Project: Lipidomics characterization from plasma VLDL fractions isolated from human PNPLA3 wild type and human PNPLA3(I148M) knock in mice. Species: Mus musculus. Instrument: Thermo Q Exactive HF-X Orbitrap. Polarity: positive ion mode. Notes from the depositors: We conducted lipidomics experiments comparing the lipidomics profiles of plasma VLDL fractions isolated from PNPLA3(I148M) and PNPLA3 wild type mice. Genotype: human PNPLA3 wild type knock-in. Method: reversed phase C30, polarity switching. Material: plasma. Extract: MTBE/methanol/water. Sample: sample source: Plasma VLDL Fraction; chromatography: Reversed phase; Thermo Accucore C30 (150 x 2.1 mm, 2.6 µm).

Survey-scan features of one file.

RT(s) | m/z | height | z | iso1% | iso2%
62 | 531.3869 | 1.1e5 | - | - | -
63 | 275.1463 | 2.8e5 | - | - | -
63 | 215.0889 | 2.4e5 | - | - | -
63 | 259.1152 | 2.1e5 | - | - | -
63 | 298.1861 | 1.0e5 | - | - | -
64 | 201.1097 | 4.1e5 | - | - | -
64 | 257.0994 | 2.9e5 | - | - | -
64 | 323.0947 | 1.9e5 | - | - | -
64 | 353.1056 | 1.7e5 | - | - | -
64 | 293.0841 | 1.6e5 | - | - | -
64 | 296.1704 | 1.6e5 | - | - | -
64 | 226.1649 | 1.4e5 | - | - | -
64 | 270.1911 | 1.2e5 | - | - | -
64 | 303.1411 | 1.1e5 | - | - | -
65 | 245.1353 | 2.5e5 | - | - | -
65 | 229.1047 | 2.0e5 | - | - | -
65 | 349.1256 | 1.6e5 | - | - | -
65 | 284.2067 | 1.4e5 | - | - | -
65 | 209.2013 | 1.4e5 | - | - | -
65 | 273.1313 | 1.2e5 | - | - | -
65 | 251.1116 | 1.1e5 | - | - | -
65 | 224.1497 | 9.9e4 | - | - | -
66 | 209.1009 | 3.5e5 | - | - | -
66 | 259.1514 | 2.9e5 | - | - | -
66 | 241.1045 | 2.5e5 | - | - | -
66 | 287.1464 | 2.3e5 | - | - | -
66 | 284.1489 | 1.7e5 | - | - | -
66 | 244.1542 | 1.4e5 | - | - | -
66 | 264.1576 | 1.1e5 | - | - | -
67 | 421.1831 | 2.5e5 | - | - | -
67 | 240.1805 | 2.5e5 | - | - | -
67 | 251.1252 | 2.2e5 | - | - | -
67 | 216.1594 | 1.8e5 | - | - | -
67 | 258.1697 | 1.8e5 | - | - | -
67 | 239.0890 | 1.6e5 | - | - | -
67 | 563.2100 | 1.6e5 | - | - | -
67 | 323.1462 | 1.6e5 | - | - | -
67 | 279.1805 | 1.4e5 | - | - | -
67 | 241.1427 | 1.1e5 | - | - | -
67 | 209.1170 | 1.1e5 | - | - | -
67 | 268.1097 | 9.9e4 | - | - | -
68 | 265.1407 | 3.8e5 | 1 | 24 | -
68 | 331.2085 | 3.7e5 | - | - | -
68 | 255.1201 | 2.5e5 | - | - | -
68 | 329.1569 | 2.4e5 | - | - | -
68 | 309.2269 | 2.3e5 | - | - | -
68 | 271.1150 | 2.3e5 | - | - | -
68 | 281.1356 | 2.2e5 | - | - | -
68 | 329.1932 | 2.2e5 | - | - | -
68 | 222.1466 | 1.9e5 | - | - | -
68 | 207.1380 | 1.8e5 | - | - | -
68 | 263.1252 | 1.7e5 | - | - | -
68 | 311.1461 | 1.6e5 | - | - | -
68 | 289.1620 | 1.6e5 | - | - | -
68 | 253.1410 | 1.5e5 | - | - | -
68 | 293.1361 | 1.5e5 | - | - | -
68 | 238.1651 | 1.5e5 | - | - | -
68 | 267.1199 | 1.4e5 | - | - | -
68 | 296.2066 | 1.4e5 | - | - | -
68 | 351.1775 | 1.3e5 | - | - | -
68 | 246.1699 | 1.2e5 | - | - | -
68 | 284.1705 | 1.1e5 | - | - | -
68 | 339.1398 | 1.1e5 | - | - | -
68 | 327.1414 | 1.0e5 | - | - | -
68 | 210.1338 | 1.0e5 | - | - | -
68 | 225.1099 | 1.0e5 | - | - | -
68 | 283.1150 | 1.0e5 | - | - | -
68 | 337.1620 | 1.0e5 | - | - | -
69 | 269.1358 | 4.3e5 | - | - | -
69 | 254.1362 | 4.0e5 | - | - | -
69 | 243.1565 | 3.3e5 | - | - | -
69 | 210.1700 | 3.0e5 | - | - | -
69 | 283.1517 | 2.4e5 | - | - | -
69 | 259.0940 | 2.3e5 | - | - | -
69 | 281.1732 | 2.2e5 | - | - | -
69 | 313.1619 | 2.2e5 | - | - | -
69 | 318.1908 | 2.0e5 | - | - | -
69 | 301.1621 | 1.9e5 | - | - | -
69 | 613.2261 | 1.8e5 | - | - | -
69 | 575.2311 | 1.8e5 | - | - | -
69 | 250.1654 | 1.7e5 | - | - | -
69 | 225.1890 | 1.6e5 | - | - | -
69 | 242.1749 | 1.5e5 | - | - | -
69 | 635.2677 | 1.4e5 | - | - | -
69 | 246.1852 | 1.3e5 | - | - | -
69 | 307.1514 | 1.3e5 | - | - | -
69 | 385.1830 | 1.2e5 | - | - | -
69 | 253.1276 | 1.1e5 | - | - | -
69 | 285.0943 | 1.1e5 | - | - | -
69 | 369.1882 | 1.1e5 | - | - | -
69 | 227.1270 | 1.1e5 | - | - | -
69 | 263.1622 | 1.1e5 | - | - | -
69 | 353.1556 | 1.0e5 | - | - | -
69 | 367.1725 | 1.0e5 | - | - | -
69 | 230.1750 | 3.5e5 | - | - | -
69 | 323.1905 | 2.4e5 | - | - | -
69 | 325.1619 | 2.2e5 | - | - | -
69 | 321.1660 | 2.1e5 | - | - | -
69 | 260.2009 | 1.8e5 | - | - | -
69 | 326.2534 | 1.6e5 | - | - | -
69 | 260.1855 | 1.6e5 | - | - | -
69 | 212.1644 | 1.5e5 | - | - | -
69 | 286.2011 | 1.2e5 | - | - | -
69 | 228.1594 | 1.1e5 | - | - | -
69 | 211.0966 | 1.0e5 | - | - | -
69 | 338.2171 | 1.0e5 | - | - | -
70 | 340.1364 | 2.6e5 | - | - | -
70 | 268.2117 | 2.3e5 | - | - | -
70 | 269.1726 | 1.9e5 | - | - | -
70 | 350.1807 | 1.9e5 | - | - | -
70 | 308.2066 | 1.7e5 | - | - | -
70 | 384.2953 | 1.1e5 | - | - | -
70 | 223.1326 | 1.1e5 | - | - | -
70 | 341.1570 | 1.0e5 | - | - | -
70 | 299.0939 | 1.0e5 | - | - | -
71 | 280.1760 | 2.1e5 | - | - | -
71 | 232.1543 | 1.9e5 | - | - | -
71 | 238.2012 | 1.9e5 | - | - | -
71 | 297.1673 | 1.6e5 | - | - | -
71 | 293.1722 | 1.6e5 | - | - | -
71 | 297.1306 | 1.5e5 | - | - | -
71 | 249.1465 | 1.2e5 | - | - | -
71 | 353.1934 | 1.1e5 | - | - | -
71 | 304.2118 | 1.0e5 | - | - | -
72 | 216.1958 | 3.9e5 | - | - | -
72 | 252.2168 | 3.5e5 | - | - | -
72 | 280.2118 | 3.3e5 | - | - | -
72 | 266.1726 | 2.6e5 | - | - | -
72 | 267.1569 | 2.6e5 | - | - | -
72 | 225.1486 | 2.3e5 | - | - | -
72 | 266.1962 | 2.3e5 | - | - | -
72 | 256.1542 | 2.0e5 | - | - | -
72 | 287.1826 | 1.9e5 | - | - | -
72 | 236.1627 | 1.9e5 | - | - | -
72 | 228.1383 | 1.8e5 | - | - | -
72 | 302.1959 | 1.8e5 | - | - | -
72 | 234.1852 | 1.7e5 | - | - | -
72 | 279.1571 | 1.7e5 | - | - | -
72 | 221.1749 | 1.7e5 | - | - | -
72 | 286.2374 | 1.6e5 | - | - | -
72 | 251.1639 | 1.5e5 | - | - | -
72 | 290.1961 | 1.4e5 | - | - | -
72 | 288.2169 | 1.3e5 | - | - | -
72 | 311.1832 | 1.3e5 | - | - | -
72 | 206.1539 | 1.3e5 | - | - | -
72 | 235.1648 | 1.3e5 | - | - | -
72 | 301.1982 | 1.2e5 | - | - | -
72 | 283.1888 | 1.2e5 | - | - | -
72 | 306.1910 | 1.2e5 | - | - | -
72 | 237.1480 | 1.1e5 | - | - | -
72 | 415.1685 | 1.1e5 | - | - | -
72 | 314.1808 | 1.1e5 | - | - | -
72 | 330.2274 | 9.9e4 | - | - | -
73 | 304.1753 | 2.7e5 | - | - | -
73 | 309.1306 | 2.1e5 | - | - | -
73 | 309.1668 | 2.0e5 | - | - | -
73 | 296.2430 | 2.0e5 | - | - | -
73 | 292.1756 | 1.9e5 | - | - | -
73 | 284.1853 | 1.9e5 | - | - | -
73 | 265.2011 | 1.8e5 | - | - | -
73 | 336.2015 | 1.8e5 | - | - | -
73 | 258.2063 | 1.7e5 | - | - | -
73 | 241.1795 | 1.5e5 | - | - | -
73 | 327.1783 | 1.4e5 | - | - | -
73 | 227.1642 | 1.4e5 | - | - | -
73 | 278.1537 | 1.4e5 | - | - | -
73 | 249.1698 | 1.4e5 | - | - | -
73 | 206.1176 | 1.4e5 | - | - | -
73 | 221.1493 | 1.3e5 | - | - | -
73 | 294.1911 | 1.3e5 | - | - | -
73 | 204.1748 | 1.3e5 | - | - | -
73 | 418.2799 | 1.2e5 | - | - | -
73 | 324.2379 | 1.2e5 | - | - | -
73 | 363.2852 | 1.1e5 | - | - | -
73 | 213.1482 | 1.1e5 | - | - | -
73 | 292.2117 | 1.1e5 | - | - | -
73 | 378.2121 | 1.1e5 | - | - | -
73 | 282.2274 | 1.0e5 | - | - | -
74 | 264.1805 | 4.0e5 | - | - | -
74 | 214.1801 | 3.4e5 | - | - | -
74 | 285.1670 | 2.5e5 | - | - | -
74 | 235.1904 | 2.0e5 | - | - | -
74 | 310.2354 | 1.7e5 | - | - | -
74 | 293.1086 | 1.6e5 | - | - | -
74 | 272.1853 | 1.5e5 | - | - | -
74 | 211.1691 | 1.4e5 | - | - | -
74 | 260.1492 | 1.4e5 | - | - | -
74 | 239.1639 | 1.3e5 | - | - | -
74 | 466.1756 | 1.3e5 | - | - | -
74 | 337.1975 | 1.2e5 | - | - | -
74 | 291.1567 | 1.1e5 | - | - | -
75 | 257.1721 | 2.3e5 | - | - | -
75 | 223.1693 | 1.9e5 | - | - | -
75 | 306.2903 | 1.6e5 | - | - | -
75 | 272.2219 | 1.6e5 | - | - | -
75 | 255.1952 | 1.4e5 | - | - | -
75 | 253.1789 | 1.3e5 | - | - | -
75 | 307.1880 | 1.2e5 | - | - | -
75 | 302.2328 | 1.2e5 | - | - | -
75 | 277.1778 | 1.2e5 | - | - | -
